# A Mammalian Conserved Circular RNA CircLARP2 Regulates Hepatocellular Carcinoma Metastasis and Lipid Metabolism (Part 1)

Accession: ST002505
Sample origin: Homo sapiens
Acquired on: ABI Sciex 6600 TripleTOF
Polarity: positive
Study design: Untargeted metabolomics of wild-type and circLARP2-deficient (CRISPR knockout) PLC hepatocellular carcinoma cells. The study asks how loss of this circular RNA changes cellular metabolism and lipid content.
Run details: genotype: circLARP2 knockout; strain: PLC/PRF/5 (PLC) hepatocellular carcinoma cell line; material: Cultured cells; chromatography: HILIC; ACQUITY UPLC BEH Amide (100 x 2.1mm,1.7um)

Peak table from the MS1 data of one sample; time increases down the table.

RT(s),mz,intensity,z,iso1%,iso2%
385,62.060,2.9e3,-,-,-
385,173.018,2.8e3,-,-,-
385,766.045,2.7e3,1,48,30
385,981.095,2.2e3,-,-,-
386,405.207,1.9e4,1,21,-
386,220.079,2.9e3,-,-,-
387,354.126,1.4e4,-,-,-
387,332.145,1.3e4,1,16,-
387,329.143,1.0e4,-,-,-
387,367.063,8.1e3,1,16,46
387,227.031,3.2e3,-,-,-
387,361.137,2.5e3,-,-,-
388,697.357,7.2e3,1,20,-
388,674.111,2.7e3,-,-,-
388,370.102,2.7e3,-,-,-
388,410.024,2.6e3,-,-,-
388,360.145,2.4e3,-,-,-
389,340.061,3.5e3,-,-,-
389,668.106,2.2e3,-,-,-
390,658.062,7.3e3,-,-,-
390,680.043,2.9e3,-,-,-
391,405.144,2.3e3,-,-,-
391,457.141,2.3e3,-,-,-
392,696.856,7.8e3,1,38,7
392,276.144,4.8e3,-,-,-
392,383.161,2.9e3,-,-,-
392,602.358,2.8e3,1,36,-
393,200.039,4.1e3,-,-,-
393,707.846,2.6e3,1,43,-
393,216.013,2.2e3,-,-,-
393,367.117,7.0e3,1,16,-
393,401.212,6.2e3,1,28,-
393,439.138,2.2e3,-,-,-
395,172.060,1.2e4,-,-,-
395,265.085,1.0e4,1,13,-
395,176.090,8.6e3,-,-,-
395,234.034,4.8e3,-,-,-
395,247.128,4.7e3,-,-,-
395,248.111,3.4e3,-,-,-
395,602.038,3.4e3,2,111,-
395,519.761,2.9e3,2,45,-
395,287.065,2.9e3,-,-,-
395,810.374,2.6e3,3,82,-
396,602.294,4.2e3,2,69,-
396,613.053,3.0e3,-,-,-
396,701.865,3.0e3,2,72,-
396,809.715,2.6e3,3,108,-
397,1004.934,2.9e3,2,95,-
397,264.089,2.8e3,-,-,-
397,294.049,2.3e3,-,-,-
397,607.783,2.1e3,2,83,-
397,1005.438,2.6e3,2,84,-
398,256.094,5.0e3,-,-,-
398,194.031,3.2e3,-,-,-
399,175.118,1.5e4,1,7,-
399,93.044,1.4e4,1,5,-
399,192.024,8.8e3,-,-,-
399,802.381,8.4e3,3,132,-
399,583.342,6.5e3,1,40,-
399,111.055,4.8e3,-,-,-
399,361.057,4.3e3,-,-,-
399,152.031,3.7e3,-,-,-
399,420.196,3.2e3,-,-,-
399,479.170,3.0e3,-,-,-
399,626.359,2.9e3,1,30,-
399,246.079,2.8e3,-,-,-
399,442.178,2.8e3,-,-,-
399,186.097,2.4e3,-,-,-
400,329.145,1.2e4,1,19,-
400,95.060,8.7e3,1,11,-
400,292.175,4.4e3,2,29,-
400,685.277,3.2e3,1,41,-
400,170.043,3.0e3,-,-,-
400,131.034,2.8e3,-,-,-
400,155.597,2.7e3,-,-,-
400,333.059,2.4e3,-,-,-
400,411.032,2.3e3,-,-,-
400,147.606,2.2e3,-,-,-
400,109.736,2.1e3,-,-,-
400,369.066,2.0e3,-,-,-
400,399.142,1.1e4,1,24,9
400,377.201,1.0e4,1,18,-
400,419.112,6.4e3,-,-,-
400,417.047,4.5e3,-,-,-
400,213.097,4.4e3,-,-,-
400,345.127,4.2e3,1,20,-
400,845.496,3.6e3,1,45,-
400,81.044,3.4e3,-,-,-
400,276.164,2.9e3,-,-,-
400,403.225,2.8e3,-,-,-
400,304.098,2.6e3,-,-,-
400,252.106,2.4e3,-,-,-
400,169.073,2.1e3,-,-,-
401,158.045,1.1e4,-,-,-
401,220.018,1.0e4,-,-,-
401,176.055,9.5e3,-,-,-
401,271.032,7.0e3,-,-,-
401,480.259,5.6e3,1,34,-
401,242.075,4.8e3,-,-,-
401,116.034,3.4e3,-,-,-
401,234.096,3.4e3,-,-,-
401,88.039,3.4e3,-,-,-
401,82.052,2.6e3,-,-,-
401,367.194,2.1e3,-,-,-
402,266.122,8.9e3,1,13,-
402,458.234,6.0e3,1,26,-
402,373.209,4.2e3,-,-,-
402,423.251,3.5e3,-,-,-
402,290.133,3.0e3,-,-,-
402,608.313,2.6e3,1,42,-
402,299.084,2.2e3,-,-,-
402,769.372,2.1e3,1,69,-
403,445.130,9.7e3,1,21,-
403,233.076,6.3e3,-,-,-
403,458.231,6.1e3,-,-,-
403,603.242,4.1e3,-,-,-
403,610.328,3.7e3,3,82,-
403,129.102,2.7e3,-,-,-
403,914.985,2.5e3,2,94,-
404,417.207,8.9e3,1,24,-
404,313.113,5.9e3,-,-,-
404,407.175,3.0e3,-,-,-
404,836.363,2.5e3,2,84,-
404,949.429,2.3e3,-,-,-
404,786.160,1.0e4,1,38,-
404,387.150,9.4e3,1,15,-
404,262.129,5.1e3,-,-,-
404,808.141,4.4e3,1,34,-
404,348.068,3.9e3,-,-,-
404,439.099,3.1e3,-,-,-
404,243.027,2.1e3,-,-,-
405,285.069,7.6e3,-,-,-
405,263.086,6.0e3,-,-,-
406,333.175,6.5e3,1,18,-
406,355.152,5.0e3,-,-,-
406,276.141,2.6e3,-,-,-
407,260.170,3.8e3,-,-,-
407,791.362,2.8e3,1,43,-
407,337.089,2.3e3,-,-,-
407,245.076,2.2e3,-,-,-
407,609.209,2.2e3,1,25,-
408,635.097,9.6e3,1,25,-
409,688.112,1.6e4,1,25,7
409,333.569,1.1e4,2,31,-
409,649.104,7.7e3,1,26,-
410,325.057,1.2e4,2,28,-
410,430.227,4.2e3,1,23,-
410,710.092,3.7e3,1,34,-
410,242.079,3.1e3,-,-,-
410,410.134,2.6e3,-,-,-
410,452.208,2.5e3,-,-,-
410,364.120,2.1e3,-,-,-
410,459.166,3.4e3,-,-,-
411,171.077,1.1e4,1,9,-
411,304.112,8.9e3,-,-,-
411,326.095,8.2e3,-,-,-
411,202.071,3.4e3,-,-,-
411,233.113,3.0e3,-,-,-
412,229.117,1.9e4,1,14,3
412,144.065,1.7e4,-,-,-
412,241.080,6.5e3,-,-,-
412,116.070,5.3e3,-,-,-
412,201.015,4.8e3,-,-,-
412,98.059,3.4e3,-,-,-
413,1039.492,2.9e3,2,93,-
413,218.186,2.3e3,-,-,-
414,363.185,7.5e3,1,16,-
414,636.082,5.6e3,1,25,-
414,265.069,5.0e3,1,15,-
414,374.212,4.3e3,-,-,-
414,250.094,2.8e3,-,-,-
414,375.219,2.6e3,-,-,-
414,171.094,2.4e3,-,-,-
414,686.005,2.1e3,3,105,-
415,249.095,6.4e3,-,-,-
415,201.085,3.4e3,-,-,-
415,210.086,3.4e3,-,-,-
415,810.424,2.8e3,-,-,-
415,693.330,2.6e3,3,88,-
415,377.054,1.7e4,1,14,-
415,415.141,6.5e3,1,17,-
415,393.028,4.1e3,-,-,-
415,612.069,3.4e3,1,27,-
415,399.034,3.0e3,-,-,-
415,431.114,2.7e3,-,-,-
415,276.166,2.4e3,-,-,-
415,365.101,2.2e3,-,-,-
415,694.002,2.0e3,3,78,-
416,348.177,5.2e3,2,35,-
416,274.067,3.9e3,-,-,-
416,222.996,3.4e3,-,-,-
417,188.175,8.5e3,-,-,-
417,331.110,7.5e3,1,19,-
417,347.083,5.4e3,-,-,-
417,543.128,2.4e3,-,-,-
417,695.342,2.1e3,1,37,-
418,389.177,5.2e3,1,22,-
418,261.143,4.9e3,-,-,-
418,439.140,3.9e3,-,-,-
418,309.127,3.6e3,-,-,-
